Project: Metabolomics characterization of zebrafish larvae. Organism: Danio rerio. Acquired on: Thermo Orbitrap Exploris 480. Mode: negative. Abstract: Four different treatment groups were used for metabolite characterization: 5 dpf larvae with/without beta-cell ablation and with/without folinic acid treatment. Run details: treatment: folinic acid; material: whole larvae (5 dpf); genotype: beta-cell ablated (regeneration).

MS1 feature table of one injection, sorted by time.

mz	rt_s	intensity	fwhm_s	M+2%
93.021	10	6.6e4	6	-
120.032	12	1.5e5	14	-
93.021	18	7.5e4	13	-
120.032	27	1.6e5	9	-
93.021	35	6.8e4	6	-
126.965	36	3.9e5	7	-
120.032	36	1.5e5	3	-
120.032	40	1.6e5	8	-
93.021	40	7.5e4	8	-
120.032	49	1.5e5	3	-
120.032	57	1.6e5	9	-
126.965	61	4.6e5	15	-
93.021	61	1.1e5	19	-
121.033	65	2.6e5	3	-
117.019	65	6.1e4	6	-
229.051	65	3.8e5	2	-
121.030	65	3.3e5	29	-
397.108	65	1.8e5	2	-
137.024	65	1.6e5	3	-
151.040	65	1.0e5	23	-
425.103	65	8.5e4	3	-
262.819	65	8.4e4	26	-
101.061	65	7.7e4	8	-
227.072	65	6.4e4	3	-
501.134	65	6.3e4	2	-
86.025	65	6.0e4	10	-
243.067	65	5.5e4	2	-
119.035	66	6.5e5	7	-
136.892	66	6.4e5	38	-
135.895	66	2.2e5	38	-
240.871	66	2.0e5	32	-
227.202	66	1.6e5	9	-
237.871	66	1.4e5	32	-
157.123	66	1.2e5	9	-
242.873	66	1.0e5	23	-
239.871	66	1.0e5	30	-
132.900	66	8.3e4	39	-
87.045	66	7.1e4	7	-
85.030	66	6.5e4	10	-
153.869	66	6.4e4	29	-
161.046	66	6.1e4	24	-
241.217	66	5.8e4	9	-
94.981	66	5.7e4	13	-
171.139	66	5.7e4	10	-
140.986	67	4.2e5	39	-
100.934	67	4.1e5	7	-
265.075	67	3.2e5	15	-
179.038	67	1.7e5	10	-
85.004	67	1.7e5	4	-
234.872	67	1.2e5	35	-
846.623	67	1.2e5	8	-
137.892	67	8.0e4	29	-
279.233	67	7.6e4	10	-
199.170	67	6.6e4	5	-
143.108	67	5.9e4	7	-
284.953	67	5.8e4	16	-
642.092	68	1.3e5	23	15
105.019	68	1.1e5	7	-
128.960	68	5.9e4	11	-
96.009	68	5.6e4	14	-
160.935	68	4.8e5	39	-
118.918	68	2.5e5	10	-
336.796	68	1.5e5	37	-
236.870	68	8.4e4	29	-
85.004	69	5.5e5	4	-
340.796	69	3.9e5	38	-
342.798	69	1.6e5	35	-
238.913	69	1.3e5	38	-
202.090	69	5.8e4	7	-
253.217	70	7.4e4	12	-
161.936	70	6.5e4	39	-
251.059	71	2.4e5	50	-
79.030	71	2.0e5	4	-
165.023	71	1.3e5	53	-
376.844	71	6.4e4	38	-
93.009	71	2.5e5	4	-
337.796	71	2.4e5	38	-
191.108	71	2.0e5	41	-
339.796	71	1.9e5	38	-
187.024	71	1.2e5	41	-
117.929	72	3.0e5	4	-
338.795	72	2.8e5	38	-
238.870	72	1.5e5	32	-
167.837	72	1.1e5	37	-
100.961	72	5.7e4	38	-
88.004	73	2.5e5	7	-
334.798	73	2.2e5	38	-
380.842	73	7.8e4	29	-
379.843	73	6.6e4	38	-
228.994	73	5.4e4	30	-
169.834	73	1.2e5	37	-
188.952	73	6.2e4	39	-
100.934	74	3.3e5	5	-
153.992	74	2.0e5	92	-
171.832	74	7.1e4	37	-
85.004	75	5.6e5	4	-
79.030	75	3.6e5	7	-
95.025	75	2.4e5	11	-
382.843	75	1.0e5	38	-
162.982	75	6.0e4	41	-
202.090	75	5.6e4	10	-
104.043	76	1.3e5	38	-
93.009	78	6.0e5	9	-
241.031	78	7.9e4	38	-
93.021	79	1.0e5	42	-
272.883	79	6.9e4	4	-
341.796	79	6.7e4	38	-
104.025	81	2.5e5	10	-
100.934	82	3.6e5	9	-
174.982	82	8.6e4	40	-
118.927	82	7.7e4	3	-
115.921	83	5.7e4	29	-
85.004	84	5.6e5	7	-
79.030	84	4.6e5	10	-
117.929	84	3.4e5	7	-
95.025	84	2.6e5	13	-
88.004	84	3.8e5	3	-
182.989	86	3.2e5	44	-
236.953	86	2.9e5	38	-
304.979	86	8.9e4	6	-
149.995	86	6.8e4	41	-
175.001	86	5.8e4	37	-
129.056	86	5.7e4	40	-
88.004	87	3.7e5	7	-
115.040	90	6.6e4	40	-
117.929	91	2.9e5	17	-
118.927	91	7.8e4	16	-
104.025	92	3.1e5	10	-
124.002	92	1.2e5	30	-
103.015	93	6.1e4	7	-
130.957	95	8.8e4	40	-
244.985	96	6.0e4	40	-
202.091	96	5.5e4	7	-
96.970	97	2.2e5	5	-
100.934	98	3.1e5	6	-
160.999	98	6.7e4	38	-
173.004	99	1.4e5	38	-
171.027	99	1.1e5	43	-
79.030	101	3.4e5	9	-
284.522	101	7.2e4	6	-
103.015	101	5.6e4	4	-
145.973	102	1.2e5	5	-
208.935	102	1.0e5	35	-
85.004	104	5.0e5	10	-
416.995	106	6.1e5	6	-
426.055	106	2.8e5	6	-
298.943	106	2.4e5	4	-
210.064	106	2.3e5	7	-
829.607	106	2.1e5	37	-
432.969	106	1.4e5	4	-
254.961	106	1.3e5	4	-
453.067	106	1.1e5	6	-
214.852	106	9.3e4	6	-
463.050	107	2.5e5	6	-
832.608	107	1.6e5	44	-
109.986	107	1.6e5	48	-
140.986	107	4.4e5	12	-
104.043	107	1.7e5	27	-
276.960	107	1.2e5	4	-
79.957	107	1.0e5	5	-
199.996	107	9.5e4	9	-
88.004	108	4.9e5	53	-
180.046	108	1.7e5	6	-
830.611	108	1.5e5	42	-
102.020	108	1.4e5	42	-
666.086	108	1.4e5	79	-
98.949	109	1.2e5	5	-
146.035	109	7.0e4	9	-
196.049	109	4.3e5	4	-
203.057	109	4.1e5	6	-
337.206	109	2.8e5	4	-
321.211	109	2.4e5	4	-
96.970	109	2.1e5	24	-
279.163	109	2.1e5	5	-
525.326	109	1.7e5	5	-
215.038	109	1.6e5	5	-
296.119	109	1.3e5	6	-
337.076	109	1.1e5	6	-
137.986	109	7.8e4	16	-
353.200	110	4.8e5	4	-
301.112	110	2.0e5	4	-
250.959	110	1.1e5	8	-
189.041	111	3.8e5	6	-
497.168	111	2.2e5	5	-
379.156	111	1.6e5	4	-
255.088	111	1.5e5	4	-
245.049	111	1.3e5	4	-
381.232	111	1.3e5	4	-
623.344	111	1.1e5	4	-
393.172	111	1.0e5	4	-
379.061	111	9.8e4	5	-
353.179	111	8.9e4	6	-
183.012	111	8.4e4	4	-
249.152	111	7.5e4	11	-
339.164	112	6.3e5	5	-
283.111	112	4.1e5	6	-
397.227	112	3.5e5	4	-
279.127	112	3.4e5	6	-
168.989	112	2.4e5	6	-
323.169	112	2.3e5	5	-
